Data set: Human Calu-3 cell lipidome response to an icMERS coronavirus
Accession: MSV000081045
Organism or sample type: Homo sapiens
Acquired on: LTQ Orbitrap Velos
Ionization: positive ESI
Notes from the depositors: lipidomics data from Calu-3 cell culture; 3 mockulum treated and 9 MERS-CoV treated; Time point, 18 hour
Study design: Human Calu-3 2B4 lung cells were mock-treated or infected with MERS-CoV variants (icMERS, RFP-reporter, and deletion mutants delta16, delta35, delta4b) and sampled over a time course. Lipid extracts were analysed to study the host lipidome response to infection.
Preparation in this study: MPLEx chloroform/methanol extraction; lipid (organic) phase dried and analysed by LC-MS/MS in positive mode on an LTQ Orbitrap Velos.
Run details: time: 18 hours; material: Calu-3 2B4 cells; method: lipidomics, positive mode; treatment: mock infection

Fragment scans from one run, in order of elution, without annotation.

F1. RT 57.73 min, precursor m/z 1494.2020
[(746.7565,6099), (747.7400,10000), (748.7245,5132), (760.7761,872), (761.7457,1685), (762.7444,865), (832.8949,101), (929.8335,437), (930.7948,784), (931.7819,587), (1434.4222,131), (1435.2931,546)]

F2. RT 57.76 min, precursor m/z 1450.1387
[(604.6196,197), (605.7426,319), (702.7740,232), (704.6832,439), (705.7180,201), (706.8248,233), (718.6328,396), (724.7080,424), (732.7693,173), (744.6266,302), (746.0392,591), (746.7317,7622), (747.6978,10000), (748.6738,8735), (749.3290,173), (776.6096,201), (970.0337,181), (970.8234,238)]

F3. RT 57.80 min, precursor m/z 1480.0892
[(393.4769,676), (720.6498,3889), (732.6858,1087), (733.7167,1803), (734.6383,6787), (746.6042,10000), (747.7000,3281), (748.6261,2047), (760.6908,3633), (761.7953,1031), (776.7941,812), (777.6560,1003), (778.6434,1554), (917.1139,737), (929.8811,515), (943.7424,641), (1000.9854,438), (1421.1344,999)]

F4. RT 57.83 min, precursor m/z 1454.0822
[(95.0853,823), (121.1002,419), (124.9996,544), (135.1167,388), (184.0727,10000), (185.0762,614), (266.2836,717), (279.2671,1187), (291.1190,319), (339.2885,5928), (363.2900,660), (364.2593,2345), (389.3036,5566), (612.8093,308), (620.6750,348), (1127.2817,382), (1195.0576,349), (1331.8601,309)]

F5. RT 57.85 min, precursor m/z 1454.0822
[(339.2969,511), (364.2625,2820), (389.3338,1533), (390.2585,341), (392.3200,356), (512.3976,225), (561.5497,568), (611.5923,1071), (684.6531,204), (702.5815,3313), (734.6575,520), (752.0369,1393), (752.6580,10000), (924.8081,1219), (950.9827,183), (952.8273,272), (974.1190,224), (974.8705,1476)]

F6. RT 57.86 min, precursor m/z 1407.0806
[(339.2495,1515), (340.2609,1338), (364.2435,3684), (365.3088,3511), (366.2469,1084), (561.5640,834), (562.5288,1791), (563.6191,1285), (564.6482,549), (685.6705,448), (702.5645,4490), (703.5837,9980), (704.5770,10000), (705.5723,3926), (924.9260,638), (925.9226,2225), (926.8160,3008), (927.8002,2717)]

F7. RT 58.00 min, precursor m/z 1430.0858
[(339.3459,1777), (364.2823,1849), (390.3204,3682), (392.4085,122), (462.4302,374), (561.6226,870), (587.6189,1224), (684.7504,306), (702.6013,5977), (710.6790,439), (726.7363,156), (728.6010,10000), (950.8558,4143), (978.8213,115), (1289.3030,118)]

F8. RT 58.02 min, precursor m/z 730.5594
[(184.0289,259), (292.2991,106), (339.3240,1229), (340.3466,2166), (341.3390,1356), (390.3586,6387), (391.3459,10000), (392.2903,6235), (392.8951,237), (561.5800,457), (589.6635,117), (711.9225,209), (712.6924,2710)]

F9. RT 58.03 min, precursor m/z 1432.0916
[(339.2462,2097), (340.2374,1396), (364.2042,2089), (365.2292,1232), (390.2309,4285), (391.2467,2469), (563.5668,1548), (587.5671,1155), (588.5331,1250), (702.5448,3877), (703.5941,5820), (704.5692,3643), (728.5935,6465), (729.5924,10000), (730.5673,5845), (950.8676,1466), (951.8210,3716), (952.8190,4868)]

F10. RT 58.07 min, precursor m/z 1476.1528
[(632.8842,1818), (704.6599,732), (711.6108,1326), (718.8674,1741), (732.6844,5786), (744.7712,3462), (746.5720,6113), (747.7628,1888), (750.5780,301), (758.6686,4250), (759.7764,883), (770.4327,1274), (774.4039,10000), (870.3562,982), (915.7920,1052), (927.7393,1512), (1306.4048,1353), (1417.2821,812)]

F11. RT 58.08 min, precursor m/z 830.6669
[(183.9746,4338), (631.6069,5347), (645.6521,10000), (647.6754,575), (661.6478,453), (668.8296,621), (689.7336,1426), (748.6208,438), (757.6891,617), (770.9200,599), (771.5852,7153), (772.6879,1797), (773.6126,584), (787.6074,860), (794.7641,420), (803.3313,433), (812.7198,1750), (813.7732,654)]

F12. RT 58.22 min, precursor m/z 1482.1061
[(719.7572,1027), (720.7689,10000), (734.7245,1666), (735.7651,2394), (736.7130,922), (746.8046,1263), (747.7498,2966), (748.7488,1427), (752.6212,1069), (753.6586,695), (754.7392,978), (760.7104,622), (762.0400,1224), (762.6824,6362), (763.7498,927), (776.6425,1697), (945.8425,1274), (1423.3519,1188)]

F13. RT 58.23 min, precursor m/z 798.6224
[(183.9967,10000), (184.9536,1727), (185.9361,243), (511.4330,120), (657.5798,200), (675.5855,116), (737.5811,102), (738.6022,634), (739.6134,154), (755.5443,1015)]

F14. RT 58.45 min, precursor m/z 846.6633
[(184.0010,4412), (283.2821,191), (309.3297,179), (552.4423,230), (564.3260,111), (659.8124,446), (660.8287,748), (661.6775,5396), (662.6645,138), (663.5945,445), (704.6951,138), (705.6487,1349), (748.7454,131), (786.5740,1537), (787.6296,10000), (788.6832,8994), (828.7606,354), (829.7339,108)]

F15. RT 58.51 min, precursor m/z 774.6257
[(184.0337,6377), (185.0273,1298), (186.0346,276), (414.3335,859), (463.3145,275), (481.2924,364), (633.6272,1660), (651.6396,756), (731.5889,10000), (756.5698,105), (774.6360,378)]

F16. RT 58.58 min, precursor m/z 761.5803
[(184.0222,10000), (185.0157,1035), (294.3538,2769), (295.3401,886), (296.3501,314), (320.3722,202), (496.4521,100), (636.6588,266), (717.6677,128)]

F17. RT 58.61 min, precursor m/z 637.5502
[(157.0791,218), (175.0988,204), (199.0487,217), (213.1432,211), (225.0675,205), (227.1808,213), (289.2295,406), (293.1642,224), (305.2965,579), (307.2646,10000), (309.2606,208), (311.2640,616), (313.2057,245), (333.3275,238), (563.6445,265), (581.2908,2025), (601.6914,338), (619.5692,2488)]

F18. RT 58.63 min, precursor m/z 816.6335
[(183.9706,10000), (184.9623,2502), (186.0378,964), (369.1875,283), (430.3437,119), (504.4394,108), (505.4062,150), (548.3168,119), (551.4883,133), (675.5619,172), (693.5403,460), (757.5434,1903), (773.5237,1437), (798.6894,154), (799.5427,108)]

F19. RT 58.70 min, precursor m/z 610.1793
[(147.0654,683), (149.0446,1204), (207.0320,108), (221.0840,3357), (225.0425,181), (239.0946,655), (266.9985,1521), (281.0505,2266), (285.0091,1661), (299.0609,999), (326.9648,349), (341.0176,126), (344.9759,275), (355.0689,10000), (400.9836,1647), (415.0360,1033), (418.9943,329), (489.0543,239)]

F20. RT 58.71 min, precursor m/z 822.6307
[(183.9743,10000), (510.4515,237), (639.6754,109), (681.7613,1097), (762.6767,139), (763.6766,178), (822.6230,1058)]

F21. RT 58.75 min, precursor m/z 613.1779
[(149.0445,2239), (221.0838,4080), (222.0838,2888), (223.0801,2327), (268.9952,1418), (281.0499,2141), (282.0510,2073), (283.0474,2103), (284.0482,1359), (286.0090,1421), (287.0060,1598), (355.0688,4353), (356.0695,8374), (357.0666,10000), (358.0671,9854), (402.9812,1678), (403.9813,1981), (418.0347,1359)]

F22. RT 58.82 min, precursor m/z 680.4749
[(185.0518,216), (390.3522,364), (399.4440,246), (409.4862,262), (441.3956,216), (557.6861,341), (561.7894,329), (583.5381,407), (603.5345,174), (605.6016,323), (607.5719,234), (609.5075,200), (622.6931,202), (624.1629,508), (644.5891,499), (662.6721,2368), (663.5510,10000), (664.4001,321)]

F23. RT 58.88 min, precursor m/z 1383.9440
[(569.5819,673), (615.6893,2138), (637.5379,4958), (703.6632,1533), (721.6080,747), (762.7495,1633), (768.8246,2142), (785.8831,1541), (788.9163,1675), (810.6396,6139), (811.9225,2282), (813.6372,1890), (814.7959,9195), (815.8600,3080), (816.9288,10000), (817.7034,949), (1185.0623,594), (1296.1099,2315)]

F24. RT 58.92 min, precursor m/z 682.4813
[(283.2246,1100), (311.3415,2235), (363.6702,437), (371.3031,584), (386.6625,999), (426.8536,450), (438.6840,721), (441.3434,394), (474.5455,403), (493.7775,485), (562.9054,961), (629.8470,578), (639.8076,607), (646.6534,528), (647.8881,550), (664.8232,2979), (665.6109,10000), (674.1201,448)]

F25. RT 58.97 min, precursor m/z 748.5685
[(184.0012,1801), (185.0017,430), (185.9794,142), (605.6602,815), (606.7241,1261), (607.6488,10000)]

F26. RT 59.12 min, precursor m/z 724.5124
[(163.8948,308), (183.9843,341), (361.2769,2192), (364.2279,6689), (386.2966,854), (441.3253,333), (561.6544,344), (577.6448,736), (578.6014,492), (583.6696,459), (599.5494,2028), (600.6166,4753), (663.5681,525), (665.5900,509), (681.5358,10000), (705.6548,342), (706.6040,1447), (709.4529,409)]

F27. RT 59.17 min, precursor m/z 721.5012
[(165.9776,126), (183.9565,10000), (185.0001,1295), (186.0760,125), (213.1638,177), (371.2841,135), (375.4154,181), (380.3834,192), (483.5620,122), (506.3611,214), (534.4107,124), (580.6677,1487), (597.6298,336), (606.6733,126), (703.7034,558)]

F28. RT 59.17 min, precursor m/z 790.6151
[(184.0073,10000), (184.9927,1975), (186.0240,338), (406.4476,289), (506.4021,124), (525.4249,107), (605.6550,152), (747.6634,109)]

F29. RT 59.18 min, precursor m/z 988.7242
[(480.3198,1287), (605.9266,1534), (607.5244,1301), (646.6848,2271), (663.4869,1116), (685.5859,1315), (725.3605,1276), (790.8682,1277), (808.9186,1579), (826.9337,1378), (879.8093,1413), (911.6464,1636), (916.6649,1222), (921.1840,1847), (927.0999,1344), (928.6775,3119), (970.8550,10000), (979.8060,1391)]

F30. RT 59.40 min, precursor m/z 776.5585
[(184.0429,2268), (185.0187,205), (385.3618,648), (390.3785,173), (392.3654,1825), (414.3467,965), (465.3333,270), (483.3828,342), (508.3826,123), (577.7120,271), (591.6789,1531), (613.6843,201), (634.7784,207), (635.7056,1523), (653.7640,791), (732.9638,1027), (733.6558,10000), (758.6950,365)]

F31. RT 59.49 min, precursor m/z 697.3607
[(209.2353,164), (305.3324,2139), (323.3137,10000), (340.0350,3298), (677.9847,139), (679.0775,687), (680.3086,6221)]

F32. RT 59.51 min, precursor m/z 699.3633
[(154.1726,246), (179.2314,281), (223.2645,443), (281.2656,267), (294.3294,472), (306.3411,584), (323.3440,10000), (324.3320,3184), (325.3324,6353), (340.0725,1975), (341.0994,1188), (341.9917,2820), (342.8633,289), (667.8365,265), (680.9902,1194), (681.7845,2207), (682.3962,9917), (683.0637,510)]

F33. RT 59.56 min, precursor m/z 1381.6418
[(479.2603,628), (566.6650,592), (568.8511,1604), (592.7556,662), (638.7687,521), (780.7947,549), (810.7729,2007), (813.7715,1703), (814.7056,10000), (815.7308,7112), (816.6923,497), (1179.0262,766), (1279.0681,533), (1296.3091,812), (1321.1187,746), (1321.8829,469), (1363.0088,1060), (1364.2561,1677)]

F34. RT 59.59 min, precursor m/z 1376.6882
[(355.1774,2643), (550.2484,2955), (557.5809,2586), (768.4615,4279), (810.6470,2653), (811.7780,2546), (836.6122,3673), (837.8328,4186), (850.7875,2600), (996.7633,2897), (1012.8429,2508), (1216.0114,3302), (1291.6345,2823), (1317.3949,3676), (1318.3625,4881), (1319.2687,2597), (1359.0601,10000), (1368.4318,4117)]

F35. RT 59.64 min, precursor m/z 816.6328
[(183.9963,10000), (184.9951,2483), (185.9978,945), (369.2149,254), (432.3864,227), (505.3907,112), (631.6604,1274), (675.6603,122), (693.5392,674), (718.5661,271), (756.9820,228), (757.5999,970), (773.5007,440), (798.7183,244), (799.7770,107)]

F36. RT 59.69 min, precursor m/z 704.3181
[(183.9822,7066), (185.1050,393), (339.2528,1841), (340.2320,2556), (341.2683,2580), (364.3239,8357), (365.2586,10000), (366.2050,6077), (378.2280,2066), (391.4149,330), (392.3266,2185), (393.4318,661), (562.9024,520), (563.6246,5258), (644.6752,492), (668.6667,440), (685.5947,2389), (686.6642,5022)]

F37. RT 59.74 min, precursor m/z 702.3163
[(311.3426,104), (339.3007,2360), (364.2868,10000), (365.2650,119), (390.3485,202), (392.4327,445), (683.8589,186), (684.6420,1199)]

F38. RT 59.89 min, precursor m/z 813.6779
[(183.9887,10000), (207.8956,439), (605.6627,138), (606.6575,333), (627.6637,230), (628.6140,1514), (629.5969,273), (630.7250,200), (714.7122,149), (715.6648,256), (725.6630,118), (726.5952,181), (752.5668,303), (753.6656,2502), (754.6635,1158), (755.6812,679), (771.6406,377), (795.7114,480)]

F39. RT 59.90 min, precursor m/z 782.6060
[(146.9815,5732), (164.0081,231), (184.0729,3604), (364.2878,235), (390.3075,325), (391.3148,367), (392.3230,481), (393.3267,326), (417.3355,529), (418.3389,1241), (419.3421,1015), (577.4919,944), (577.5654,2246), (578.5696,524), (599.4928,3726), (600.4950,792), (723.5284,10000), (724.5344,2268)]

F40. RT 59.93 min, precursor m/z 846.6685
[(97.1005,326), (120.9657,579), (121.1013,209), (124.9992,262), (146.9814,2705), (164.0078,779), (184.0727,10000), (185.0760,266), (641.5845,1317), (661.6096,2048), (662.5488,313), (663.5620,2542), (683.5856,569), (704.5589,188), (705.5700,2695), (745.4725,224), (786.5355,377), (787.5536,3813)]

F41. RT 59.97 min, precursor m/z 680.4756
[(311.2396,909), (449.4447,591), (535.6185,1324), (557.6364,1068), (561.5110,703), (583.6830,691), (598.5238,1297), (620.3181,1480), (621.4991,589), (622.6691,1141), (623.6387,744), (624.5244,2202), (644.6368,1392), (645.6607,896), (661.8505,751), (662.6301,10000), (663.6071,5604), (664.5571,522)]

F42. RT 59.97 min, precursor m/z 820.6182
[(120.9658,223), (124.9995,188), (146.9815,2128), (164.0081,694), (184.0728,10000), (615.5688,2405), (637.5510,2949), (657.5793,482), (679.5599,1164), (761.5431,9937), (762.5468,158), (777.5381,325), (820.6176,2057)]

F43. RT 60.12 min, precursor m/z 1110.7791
[(606.6746,1815), (624.6531,10000), (625.4772,121), (786.5870,2119), (947.5502,516), (948.7339,3457), (1011.6902,128), (1050.0636,122), (1050.9246,192), (1074.7523,110), (1092.9457,701)]

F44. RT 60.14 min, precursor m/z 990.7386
[(648.8291,458), (666.7308,10000), (768.9689,383), (785.3842,253), (796.5561,260), (808.7042,542), (810.7081,548), (827.1477,310), (828.2746,283), (828.8783,2637), (831.5369,314), (845.7534,293), (905.8647,461), (930.8704,995), (931.6913,310), (932.5549,251), (955.8531,306), (972.8657,1633)]

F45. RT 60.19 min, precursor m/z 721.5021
[(184.0081,10000), (185.0148,1055), (371.1443,1032), (465.3440,124), (575.5552,104), (580.7080,533), (597.6741,260), (623.7318,215), (661.6167,173), (663.5586,194), (702.8786,145), (703.7108,390)]

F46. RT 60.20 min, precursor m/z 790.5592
[(183.9952,5171), (184.9884,1045), (185.9722,250), (605.6240,10000), (649.5012,201), (731.7154,107), (747.5627,517)]

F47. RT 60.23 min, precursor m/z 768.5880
[(183.9878,365), (363.2746,197), (378.3014,175), (379.3269,491), (390.3021,1580), (406.3370,751), (407.3381,275), (408.4202,148), (432.3467,465), (563.5878,218), (585.6508,212), (613.6266,266), (627.6199,5508), (670.5436,462), (708.6936,541), (709.5830,10000), (725.5668,1167), (750.6295,515)]

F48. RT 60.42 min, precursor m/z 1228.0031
[(478.1737,506), (574.5001,507), (615.9053,662), (727.5112,634), (760.6586,10000), (810.7507,1183), (857.6904,627), (920.4393,728), (927.7498,677), (981.9854,547), (986.9580,657), (1072.4086,705), (1099.6803,556), (1167.9136,1442), (1192.9756,576), (1198.2699,583), (1209.9419,2585), (1211.3541,1221)]

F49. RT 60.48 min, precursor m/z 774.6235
[(184.0132,10000), (184.9864,1826), (186.0067,317), (504.4097,312), (505.4344,535), (506.4371,131), (509.4410,175), (533.4590,165), (731.6121,375)]

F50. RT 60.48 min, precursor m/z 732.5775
[(95.0850,565), (121.1009,423), (184.0728,10000), (266.2834,571), (267.2870,605), (295.3167,416), (339.2886,3638), (340.2919,6040), (341.2945,3635), (364.2602,966), (365.2634,1276), (366.2660,686), (367.3195,4724), (368.3229,8921), (369.3257,6255), (392.2912,599), (393.2945,934), (394.2969,528)]

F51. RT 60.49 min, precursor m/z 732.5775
[(184.0421,1536), (266.2681,257), (339.3030,988), (340.3176,1643), (341.3334,992), (364.3041,7217), (365.2899,10000), (366.2751,5142), (367.3592,1835), (368.3411,3245), (369.3448,2192), (392.3492,4263), (393.3384,6841), (394.3205,4114), (419.3328,277), (591.6865,400), (713.7161,566), (714.6525,4277)]

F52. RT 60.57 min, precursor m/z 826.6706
[(120.9657,583), (124.9994,312), (145.9973,143), (146.9815,132), (164.0079,697), (184.0727,10000), (185.0764,1906), (186.0773,659), (222.0131,187), (335.3298,348), (487.2208,489), (663.5673,119), (685.5507,1187), (703.5621,162), (783.5272,958)]

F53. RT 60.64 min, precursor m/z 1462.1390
[(340.4114,2374), (392.3868,3535), (393.3557,3474), (536.3228,760), (590.7234,1349), (591.7498,1577), (714.0333,833), (730.7100,9087), (731.7970,10000), (732.6658,6694), (819.9202,833), (955.0562,1024), (981.9163,1382), (982.9568,2539), (1321.5540,950), (1346.9906,813), (1381.9310,2094), (1392.3182,988)]

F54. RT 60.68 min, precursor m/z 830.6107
[(184.0383,392), (348.4248,141), (385.3220,2343), (446.4173,10000), (689.6839,234), (812.6964,1228)]

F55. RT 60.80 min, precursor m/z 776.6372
[(184.0208,10000), (184.9752,2070), (185.9785,403), (652.6872,1188), (733.5599,147), (776.6393,469)]

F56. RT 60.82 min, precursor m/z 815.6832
[(183.9824,10000), (184.9632,2448), (185.9696,764), (630.6169,135), (717.4773,120), (756.5065,122), (796.8662,117), (797.7207,2140)]

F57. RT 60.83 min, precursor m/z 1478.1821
[(601.6960,2098), (605.7766,2310), (705.8992,1829), (747.6774,1832), (748.6859,4868), (758.5330,2216), (771.8108,1979), (772.8689,6646), (774.6893,10000), (775.7753,3435), (797.7178,1978), (877.6722,2849), (887.7969,2462), (958.0486,5283), (1418.3040,2192), (1434.3179,1774), (1459.3589,2015), (1460.4634,4685)]

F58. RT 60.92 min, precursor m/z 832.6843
[(183.9559,3010), (385.2377,609), (386.2381,865), (387.3047,746), (415.3448,903), (418.3438,2355), (444.3256,634), (446.3502,3174), (447.3101,5186), (448.3270,3083), (633.5917,2717), (647.6009,2561), (691.6309,10000), (773.5603,3076), (774.6899,760), (789.3586,1447), (803.0580,695), (814.6650,2671)]

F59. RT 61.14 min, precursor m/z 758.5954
[(183.9780,1519), (364.2743,2642), (365.2681,3333), (366.2806,1727), (368.3114,443), (390.2895,1149), (391.2999,1694), (392.2919,1355), (393.3092,1389), (394.3472,1655), (395.3392,936), (418.3213,769), (419.3233,1404), (420.3262,1062), (589.5583,627), (617.6450,10000), (739.7170,464), (740.6494,1843)]

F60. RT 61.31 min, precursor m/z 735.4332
[(183.9704,4392), (184.9727,377), (279.3075,184), (322.0088,2878), (361.3342,4082), (379.3345,10000), (379.9368,211), (495.4213,223), (589.5868,1127), (592.6420,452), (593.6357,1041), (594.6039,1361), (611.5764,1836), (615.6926,514), (637.6718,1152), (716.6208,321), (717.7637,1353), (718.4367,2522)]
